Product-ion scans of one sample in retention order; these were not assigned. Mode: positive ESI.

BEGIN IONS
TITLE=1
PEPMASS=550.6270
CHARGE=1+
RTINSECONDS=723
298.882 999
296.967 43
END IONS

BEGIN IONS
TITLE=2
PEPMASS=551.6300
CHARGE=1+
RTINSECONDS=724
551.630 999
300.062 12
299.180 20
END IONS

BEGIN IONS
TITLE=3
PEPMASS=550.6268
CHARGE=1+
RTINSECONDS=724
298.701 999
296.691 45
END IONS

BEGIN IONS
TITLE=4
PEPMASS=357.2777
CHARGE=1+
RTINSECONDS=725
339.381 999
275.275 977
261.261 678
247.209 965
243.250 736
229.235 455
221.194 811
215.226 740
175.181 497
161.158 465
END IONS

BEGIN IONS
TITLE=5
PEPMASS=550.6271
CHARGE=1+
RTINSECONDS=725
298.560 999
END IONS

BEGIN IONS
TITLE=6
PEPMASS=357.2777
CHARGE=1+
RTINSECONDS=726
339.388 956
275.298 886
261.270 710
247.272 999
235.255 455
229.234 465
221.224 818
215.231 711
189.201 440
161.206 441
END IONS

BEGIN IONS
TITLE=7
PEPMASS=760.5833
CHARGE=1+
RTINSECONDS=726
578.519 100
577.520 251
523.293 71
522.313 205
505.356 235
504.359 778
497.328 329
496.321 999
479.329 135
478.343 430
END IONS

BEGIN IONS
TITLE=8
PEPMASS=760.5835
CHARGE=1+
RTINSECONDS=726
578.523 95
577.547 240
523.285 75
522.302 183
505.298 215
504.346 660
497.330 334
496.341 999
479.370 117
478.373 386
END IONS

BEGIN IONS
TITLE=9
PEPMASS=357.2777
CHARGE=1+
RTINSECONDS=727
339.346 986
321.347 451
275.275 998
261.237 742
247.218 999
243.240 632
235.193 504
221.175 841
215.177 759
161.165 475
END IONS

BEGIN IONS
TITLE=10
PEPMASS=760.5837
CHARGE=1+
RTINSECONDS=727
578.550 95
577.571 244
523.369 62
522.357 190
505.344 252
504.371 677
497.380 311
496.390 999
479.393 126
478.385 394
END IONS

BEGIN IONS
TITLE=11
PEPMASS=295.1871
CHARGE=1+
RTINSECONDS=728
277.338 451
267.192 74
265.104 147
263.243 390
251.062 124
245.307 62
237.206 59
232.886 999
218.897 60
182.999 615
END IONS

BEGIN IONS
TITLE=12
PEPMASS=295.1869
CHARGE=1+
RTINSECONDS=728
267.286 73
265.221 116
264.299 75
263.304 279
251.159 72
237.300 50
233.994 48
232.968 999
183.038 627
END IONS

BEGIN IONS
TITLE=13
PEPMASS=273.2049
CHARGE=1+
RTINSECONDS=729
241.152 166
161.058 999
143.049 733
129.069 77
111.075 45
END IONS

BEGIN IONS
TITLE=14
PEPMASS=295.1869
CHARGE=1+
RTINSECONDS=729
277.261 357
265.109 111
264.212 72
263.292 257
251.114 103
249.238 43
239.229 53
238.240 51
232.877 999
183.066 606
END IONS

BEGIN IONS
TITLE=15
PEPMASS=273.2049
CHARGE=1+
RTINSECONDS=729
241.139 148
161.065 999
143.058 729
129.070 62
111.085 49
END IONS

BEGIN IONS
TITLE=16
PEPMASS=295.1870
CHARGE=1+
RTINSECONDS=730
279.322 71
277.310 344
267.274 64
265.189 126
264.299 90
263.254 291
251.205 117
233.922 47
232.949 999
183.078 618
END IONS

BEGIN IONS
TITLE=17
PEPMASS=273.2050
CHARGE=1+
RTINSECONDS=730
241.182 179
228.152 61
161.053 999
143.059 760
129.044 89
111.103 44
END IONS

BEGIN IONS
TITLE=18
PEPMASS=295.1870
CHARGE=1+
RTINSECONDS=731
280.194 69
277.299 327
265.077 70
264.220 68
263.233 239
262.267 78
252.221 108
245.290 79
232.830 999
183.074 476
END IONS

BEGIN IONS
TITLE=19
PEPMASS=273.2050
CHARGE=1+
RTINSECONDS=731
241.239 135
161.073 999
143.041 724
129.127 73
END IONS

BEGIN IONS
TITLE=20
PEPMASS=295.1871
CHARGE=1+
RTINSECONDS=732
277.302 264
265.063 80
263.266 183
253.230 42
252.187 49
251.090 106
238.231 47
234.006 59
232.922 999
183.058 288
END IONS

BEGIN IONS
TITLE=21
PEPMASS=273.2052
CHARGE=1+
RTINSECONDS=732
243.275 40
242.217 42
241.212 187
230.182 74
229.218 71
228.189 82
215.182 54
161.071 999
143.094 748
129.116 90
END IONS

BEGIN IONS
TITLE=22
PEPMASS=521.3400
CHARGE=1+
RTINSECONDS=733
504.294 57
503.446 999
END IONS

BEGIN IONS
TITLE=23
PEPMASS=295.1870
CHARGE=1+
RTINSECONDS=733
280.323 48
277.303 270
267.317 55
265.139 72
263.275 167
252.181 61
251.136 118
233.924 63
232.912 999
183.029 242
END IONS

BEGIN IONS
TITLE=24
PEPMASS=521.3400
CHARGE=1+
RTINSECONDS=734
503.424 364
502.670 999
END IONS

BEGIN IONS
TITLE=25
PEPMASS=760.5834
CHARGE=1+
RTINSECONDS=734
623.555 148
578.574 106
577.570 276
522.339 198
505.332 280
504.371 724
497.376 297
496.373 999
479.358 130
478.385 440
END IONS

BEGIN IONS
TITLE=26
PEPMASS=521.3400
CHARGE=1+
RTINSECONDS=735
503.388 999
185.124 84
END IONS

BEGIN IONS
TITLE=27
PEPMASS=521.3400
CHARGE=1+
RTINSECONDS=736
503.440 396
502.656 999
END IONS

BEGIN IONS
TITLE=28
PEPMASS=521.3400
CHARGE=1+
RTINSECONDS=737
503.421 363
502.668 999
END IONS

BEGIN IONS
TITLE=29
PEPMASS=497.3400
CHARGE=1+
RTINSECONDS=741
479.669 515
478.733 999
185.199 42
END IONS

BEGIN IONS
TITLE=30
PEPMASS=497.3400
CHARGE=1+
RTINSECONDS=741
479.572 603
478.674 999
END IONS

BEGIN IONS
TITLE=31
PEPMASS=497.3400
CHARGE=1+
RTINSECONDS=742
479.328 657
478.423 999
185.050 46
184.088 488
END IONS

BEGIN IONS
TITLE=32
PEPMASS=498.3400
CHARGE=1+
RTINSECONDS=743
480.401 645
479.450 999
186.109 52
185.102 139
184.126 370
END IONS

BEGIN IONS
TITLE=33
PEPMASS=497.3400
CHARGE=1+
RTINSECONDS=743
479.351 272
478.563 999
184.089 255
END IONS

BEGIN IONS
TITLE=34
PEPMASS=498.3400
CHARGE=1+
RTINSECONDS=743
480.352 575
479.404 999
186.061 44
185.067 122
184.062 348
END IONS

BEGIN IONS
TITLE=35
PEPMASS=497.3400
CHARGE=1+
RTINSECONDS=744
479.352 625
478.405 999
185.071 48
184.087 482
END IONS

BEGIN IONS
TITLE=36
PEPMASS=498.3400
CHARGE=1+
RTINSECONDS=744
480.346 625
479.395 999
186.023 45
185.060 135
184.062 370
END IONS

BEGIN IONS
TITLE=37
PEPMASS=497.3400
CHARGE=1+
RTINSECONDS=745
479.344 643
478.428 999
185.061 54
184.087 489
END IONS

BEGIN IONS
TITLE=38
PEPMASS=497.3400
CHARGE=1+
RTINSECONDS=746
479.402 589
478.426 999
185.113 43
184.115 463
END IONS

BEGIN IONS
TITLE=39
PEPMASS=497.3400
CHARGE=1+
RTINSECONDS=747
479.356 637
478.391 999
185.043 46
184.103 461
END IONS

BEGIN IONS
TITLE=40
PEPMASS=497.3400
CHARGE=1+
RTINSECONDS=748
479.320 571
478.382 999
185.045 48
184.076 450
END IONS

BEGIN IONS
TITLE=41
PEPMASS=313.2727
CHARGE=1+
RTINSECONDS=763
281.288 83
257.278 999
239.245 426
221.233 103
137.140 140
125.106 71
123.112 253
109.138 359
97.125 149
95.119 419
END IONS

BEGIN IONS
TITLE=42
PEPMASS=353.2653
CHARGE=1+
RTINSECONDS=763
335.336 714
325.166 610
323.146 507
320.356 605
309.330 561
308.337 999
306.992 547
297.348 445
293.108 957
184.096 324
END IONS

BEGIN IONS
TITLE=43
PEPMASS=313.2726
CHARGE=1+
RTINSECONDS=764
281.320 173
239.285 999
201.179 52
187.229 79
165.198 161
151.182 166
145.188 55
137.153 331
123.142 601
103.125 127
END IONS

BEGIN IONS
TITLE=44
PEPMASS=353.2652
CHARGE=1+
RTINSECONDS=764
336.255 346
335.290 999
325.136 256
323.025 658
322.342 327
309.188 381
307.257 481
305.238 247
293.042 641
265.212 216
END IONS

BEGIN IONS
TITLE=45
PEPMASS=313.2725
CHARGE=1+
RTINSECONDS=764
239.237 999
221.251 204
165.166 138
151.176 201
137.151 377
125.110 171
123.120 606
109.127 819
97.133 308
95.106 936
END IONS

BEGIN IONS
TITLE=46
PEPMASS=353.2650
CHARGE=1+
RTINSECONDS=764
334.735 324
325.147 466
323.116 999
321.328 632
311.145 268
310.368 381
296.293 900
293.136 725
279.341 763
278.157 300
END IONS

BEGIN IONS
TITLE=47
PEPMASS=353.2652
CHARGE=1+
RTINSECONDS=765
336.288 356
325.335 606
324.021 434
322.841 999
321.014 488
310.341 420
309.224 287
308.297 289
293.092 283
279.237 333
END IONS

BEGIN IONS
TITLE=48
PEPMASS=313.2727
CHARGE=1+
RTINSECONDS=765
281.297 62
257.314 999
239.253 425
221.223 104
165.128 65
151.165 76
137.148 144
123.142 261
111.117 70
95.121 379
END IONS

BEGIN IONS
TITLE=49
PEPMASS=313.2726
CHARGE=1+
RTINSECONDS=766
281.353 237
239.267 979
201.176 74
173.169 68
151.195 169
139.164 84
135.172 61
117.140 72
103.134 115
95.133 999
END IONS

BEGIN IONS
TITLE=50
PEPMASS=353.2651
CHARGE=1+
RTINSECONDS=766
336.384 391
335.384 701
325.217 322
321.269 776
311.175 264
309.300 560
307.340 564
297.275 261
293.105 999
227.176 351
END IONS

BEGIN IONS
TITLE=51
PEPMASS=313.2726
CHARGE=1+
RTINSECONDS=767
281.336 95
257.311 999
239.262 420
221.267 90
165.146 68
151.173 82
137.148 174
123.145 287
111.152 53
109.116 336
END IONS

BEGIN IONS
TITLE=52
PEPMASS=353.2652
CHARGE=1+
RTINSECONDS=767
336.384 276
335.370 999
325.049 735
323.181 335
310.281 560
309.268 717
297.247 360
295.214 268
293.077 793
240.158 383
END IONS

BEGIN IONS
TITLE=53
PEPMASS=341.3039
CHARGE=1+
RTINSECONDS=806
309.306 249
267.317 999
249.301 419
201.178 231
165.152 181
151.148 273
137.158 562
123.126 838
111.118 618
109.138 932
END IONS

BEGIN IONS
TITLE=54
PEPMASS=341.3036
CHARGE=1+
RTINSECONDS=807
323.276 204
309.310 427
277.320 190
249.308 499
215.192 214
201.207 222
151.179 368
137.169 756
123.135 999
103.109 169
END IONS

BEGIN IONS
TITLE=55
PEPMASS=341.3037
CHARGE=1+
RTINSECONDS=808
309.273 64
285.323 999
267.332 248
249.269 95
201.170 44
151.134 73
137.136 135
123.121 204
111.125 163
109.134 268
END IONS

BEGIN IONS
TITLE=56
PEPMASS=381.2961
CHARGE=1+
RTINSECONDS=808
363.296 473
351.128 200
349.320 999
348.416 282
338.358 207
337.301 270
336.323 792
325.236 461
321.180 329
269.074 263
END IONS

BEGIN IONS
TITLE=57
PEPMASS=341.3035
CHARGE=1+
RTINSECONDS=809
249.307 426
215.234 223
201.174 140
187.140 126
179.221 139
165.175 165
151.178 278
137.146 559
125.145 184
109.138 999
END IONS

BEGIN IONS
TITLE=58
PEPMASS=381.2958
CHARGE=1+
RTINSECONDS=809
364.213 183
363.267 999
349.359 644
338.272 222
337.218 317
336.363 859
325.310 481
322.964 364
268.916 212
255.291 288
END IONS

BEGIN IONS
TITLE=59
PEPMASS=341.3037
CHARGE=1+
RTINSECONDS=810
215.244 498
201.223 433
193.243 458
187.170 526
179.187 377
165.182 581
153.199 378
151.193 999
149.141 311
139.176 416
END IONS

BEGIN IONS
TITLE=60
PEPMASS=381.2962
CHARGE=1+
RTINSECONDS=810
363.356 698
349.253 999
335.355 852
325.262 329
322.290 303
321.202 628
269.144 484
210.112 339
167.074 255
153.162 223
END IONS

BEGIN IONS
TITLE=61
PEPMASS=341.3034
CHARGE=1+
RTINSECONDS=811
309.363 221
249.309 527
215.232 260
201.177 181
193.169 152
187.172 164
151.155 336
125.167 202
123.158 999
103.142 153
END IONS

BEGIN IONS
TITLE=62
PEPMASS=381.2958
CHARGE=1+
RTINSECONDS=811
363.414 655
350.839 342
349.231 999
337.164 257
336.296 548
335.411 404
325.278 420
322.328 264
321.392 360
309.359 235
END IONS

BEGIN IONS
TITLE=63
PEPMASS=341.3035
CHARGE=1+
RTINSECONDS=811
285.347 999
249.303 97
201.239 40
193.168 41
187.153 41
179.182 40
165.136 47
151.181 62
137.148 144
123.121 189
END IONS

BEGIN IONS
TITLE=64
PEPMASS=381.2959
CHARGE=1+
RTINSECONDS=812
363.320 999
349.283 948
345.341 312
337.111 292
336.299 391
325.318 769
322.208 247
321.236 256
269.080 713
210.228 458
END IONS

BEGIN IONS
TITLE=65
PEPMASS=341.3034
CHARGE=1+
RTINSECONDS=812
309.364 207
265.261 83
215.274 174
201.202 162
187.217 151
153.179 145
151.183 342
137.151 592
123.162 999
103.137 125
END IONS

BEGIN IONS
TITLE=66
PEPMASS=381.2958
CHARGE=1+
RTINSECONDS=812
363.339 632
352.341 422
349.282 999
348.392 290
339.386 381
337.076 288
336.224 607
335.192 698
283.260 683
210.175 592
END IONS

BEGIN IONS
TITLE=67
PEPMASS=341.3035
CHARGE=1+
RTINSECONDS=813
267.310 999
249.276 286
215.225 164
165.160 136
151.137 263
137.140 469
125.136 200
123.146 825
111.141 554
109.138 853
END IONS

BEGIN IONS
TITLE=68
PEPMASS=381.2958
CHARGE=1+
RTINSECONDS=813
363.441 506
349.360 999
336.368 580
335.396 451
325.381 211
321.342 295
269.227 302
265.297 210
235.165 220
210.152 257
END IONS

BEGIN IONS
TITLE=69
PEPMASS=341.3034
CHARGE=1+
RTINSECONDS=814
309.243 43
285.355 999
267.320 267
249.312 105
201.150 46
151.168 63
137.128 133
125.155 48
123.120 221
109.126 233
END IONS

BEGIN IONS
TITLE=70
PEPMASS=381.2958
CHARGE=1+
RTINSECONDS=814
363.267 467
353.368 163
349.185 935
339.328 182
336.226 520
335.305 999
325.241 193
291.234 160
283.355 792
269.156 158
END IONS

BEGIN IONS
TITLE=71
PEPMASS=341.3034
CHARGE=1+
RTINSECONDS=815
285.330 999
267.311 263
249.282 101
215.240 45
151.137 64
137.145 136
125.149 49
123.134 205
109.115 228
END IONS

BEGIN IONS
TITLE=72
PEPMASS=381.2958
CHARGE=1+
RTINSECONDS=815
363.346 708
351.221 273
349.288 587
337.346 337
336.260 340
335.386 522
325.217 241
321.161 457
291.230 268
283.311 999
END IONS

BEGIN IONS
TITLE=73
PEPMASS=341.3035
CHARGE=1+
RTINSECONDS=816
309.357 47
285.349 999
151.180 55
137.146 127
125.169 49
123.131 195
111.153 139
109.132 222
END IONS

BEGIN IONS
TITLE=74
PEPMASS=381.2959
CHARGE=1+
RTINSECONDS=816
363.362 446
349.372 785
337.388 251
335.375 591
325.293 187
321.293 531
319.887 199
308.203 215
305.352 172
283.333 999
END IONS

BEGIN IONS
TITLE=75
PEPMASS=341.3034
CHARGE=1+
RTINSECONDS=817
323.377 138
309.349 186
249.303 482
215.271 193
201.234 189
187.174 177
137.132 600
135.178 150
125.144 198
123.151 999
END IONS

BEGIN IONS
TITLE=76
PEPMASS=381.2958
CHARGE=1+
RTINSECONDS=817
364.445 467
363.416 779
352.156 234
349.237 842
345.403 309
321.356 999
307.375 681
293.290 386
291.273 236
269.148 272
END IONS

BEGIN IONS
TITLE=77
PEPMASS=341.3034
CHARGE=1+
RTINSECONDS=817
309.377 318
229.286 237
201.233 319
193.234 291
187.168 320
179.217 308
165.190 361
153.181 201
137.171 999
117.144 198
END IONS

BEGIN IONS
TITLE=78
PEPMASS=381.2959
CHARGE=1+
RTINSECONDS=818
363.415 686
351.106 132
349.326 551
345.369 126
325.276 250
321.364 999
283.304 509
271.256 106
210.039 230
167.078 108
END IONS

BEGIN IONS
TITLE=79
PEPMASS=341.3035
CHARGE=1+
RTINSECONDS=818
215.253 169
201.186 160
193.188 125
187.242 119
165.176 193
151.164 281
137.154 588
125.152 157
123.149 808
109.125 999
END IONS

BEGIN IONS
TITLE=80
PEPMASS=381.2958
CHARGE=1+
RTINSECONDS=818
363.331 553
350.181 274
349.164 316
345.309 197
336.350 629
335.257 338
321.270 999
307.190 326
291.275 200
283.348 661
END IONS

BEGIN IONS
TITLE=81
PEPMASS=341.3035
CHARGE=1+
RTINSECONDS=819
309.338 251
201.172 171
193.245 134
187.166 164
165.208 222
151.182 263
123.141 811
121.122 104
111.148 615
109.147 999
END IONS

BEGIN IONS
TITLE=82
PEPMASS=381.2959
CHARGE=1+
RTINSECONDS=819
363.318 999
349.352 962
345.279 471
336.358 849
335.331 906
325.386 640
321.304 823
291.229 461
269.160 453
209.987 640
END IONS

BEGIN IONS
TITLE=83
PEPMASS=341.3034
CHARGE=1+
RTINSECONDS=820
309.303 195
215.204 179
201.198 157
193.185 156
187.163 213
151.145 302
137.155 588
125.131 202
123.118 999
111.147 780
END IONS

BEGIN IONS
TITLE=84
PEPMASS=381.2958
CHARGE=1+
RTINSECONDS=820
353.232 208
349.266 999
345.415 209
338.288 169
336.339 373
335.351 581
325.274 215
321.342 935
293.206 173
209.197 168
END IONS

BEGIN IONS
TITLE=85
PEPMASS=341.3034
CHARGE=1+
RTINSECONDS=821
309.266 46
285.301 999
267.298 256
249.301 92
151.138 69
137.128 142
125.115 46
123.136 220
111.125 163
109.148 241
END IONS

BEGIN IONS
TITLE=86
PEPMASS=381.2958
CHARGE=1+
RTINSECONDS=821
363.317 432
349.290 500
345.086 158
336.387 286
335.302 253
325.123 139
321.303 999
289.284 112
283.348 408
255.312 129
END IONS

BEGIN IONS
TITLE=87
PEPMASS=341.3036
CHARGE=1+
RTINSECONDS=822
309.320 245
267.319 995
249.313 357
201.231 166
187.162 151
165.138 156
137.139 495
123.137 799
111.134 565
109.124 999
END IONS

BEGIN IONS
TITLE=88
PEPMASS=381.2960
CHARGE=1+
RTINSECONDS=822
363.352 371
351.177 240
349.268 552
345.246 127
335.287 498
325.247 125
321.336 999
293.366 195
269.071 142
210.189 390
END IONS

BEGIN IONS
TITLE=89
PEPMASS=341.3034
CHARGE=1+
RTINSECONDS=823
309.305 51
285.347 999
267.317 260
249.300 106
215.216 54
151.124 71
137.138 129
123.123 214
111.124 152
109.121 250
END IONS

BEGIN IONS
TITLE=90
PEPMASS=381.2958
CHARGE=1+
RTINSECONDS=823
363.325 552
349.361 999
345.295 442
336.324 540
335.311 360
321.303 962
320.095 164
269.145 284
210.064 284
167.053 164
END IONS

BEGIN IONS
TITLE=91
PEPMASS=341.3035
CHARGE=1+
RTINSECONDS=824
323.371 179
309.370 365
215.234 237
201.183 204
187.144 171
165.215 188
151.152 418
137.137 619
123.137 999
111.138 740
END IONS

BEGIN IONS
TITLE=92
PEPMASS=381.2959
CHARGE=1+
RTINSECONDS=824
353.189 300
349.300 999
345.270 309
337.207 251
336.326 410
323.307 239
293.279 373
283.322 634
269.184 247
255.295 264
END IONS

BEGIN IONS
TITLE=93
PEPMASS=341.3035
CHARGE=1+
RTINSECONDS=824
309.336 246
249.299 441
215.161 257
201.154 187
165.167 201
151.121 314
137.142 560
125.119 229
123.131 956
109.132 999
END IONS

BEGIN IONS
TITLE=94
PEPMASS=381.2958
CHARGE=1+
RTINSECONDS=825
363.384 392
353.389 186
349.368 925
345.212 191
337.270 260
336.375 384
325.341 184
323.322 213
321.286 999
283.344 277
END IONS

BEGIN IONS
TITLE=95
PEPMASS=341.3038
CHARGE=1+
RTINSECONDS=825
309.296 70
285.309 999
267.309 235
249.262 96
201.156 42
187.156 42
151.115 65
137.167 140
123.135 211
109.127 250
END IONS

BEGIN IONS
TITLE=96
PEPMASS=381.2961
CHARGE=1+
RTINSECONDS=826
363.421 508
349.181 798
345.353 323
339.316 192
337.230 213
336.330 419
335.267 607
321.379 999
283.337 409
255.232 165
END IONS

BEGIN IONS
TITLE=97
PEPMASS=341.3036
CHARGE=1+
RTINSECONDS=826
323.397 231
309.369 445
249.291 404
201.184 200
187.200 222
165.191 200
151.186 336
137.152 701
125.156 272
123.156 999
END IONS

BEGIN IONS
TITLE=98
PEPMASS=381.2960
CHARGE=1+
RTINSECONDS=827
363.387 396
349.251 477
337.230 183
336.356 258
335.378 431
325.236 240
321.344 999
283.314 313
269.160 183
210.070 238
END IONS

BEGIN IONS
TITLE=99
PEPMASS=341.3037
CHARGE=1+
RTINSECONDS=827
309.363 90
285.345 999
267.308 235
165.144 44
151.171 65
137.151 125
125.149 55
123.143 225
109.119 236
END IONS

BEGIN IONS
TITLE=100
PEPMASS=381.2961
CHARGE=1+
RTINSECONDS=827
362.863 314
351.266 256
349.333 711
337.270 223
336.305 345
335.273 419
325.318 308
321.301 999
283.330 544
210.074 239
END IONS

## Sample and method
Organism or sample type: Homo sapiens
MS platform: LTQ Orbitrap Velos (Thermo Scientific)
Preparation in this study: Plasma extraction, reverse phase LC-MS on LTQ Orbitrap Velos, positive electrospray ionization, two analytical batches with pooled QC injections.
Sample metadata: material: maternal plasma
Data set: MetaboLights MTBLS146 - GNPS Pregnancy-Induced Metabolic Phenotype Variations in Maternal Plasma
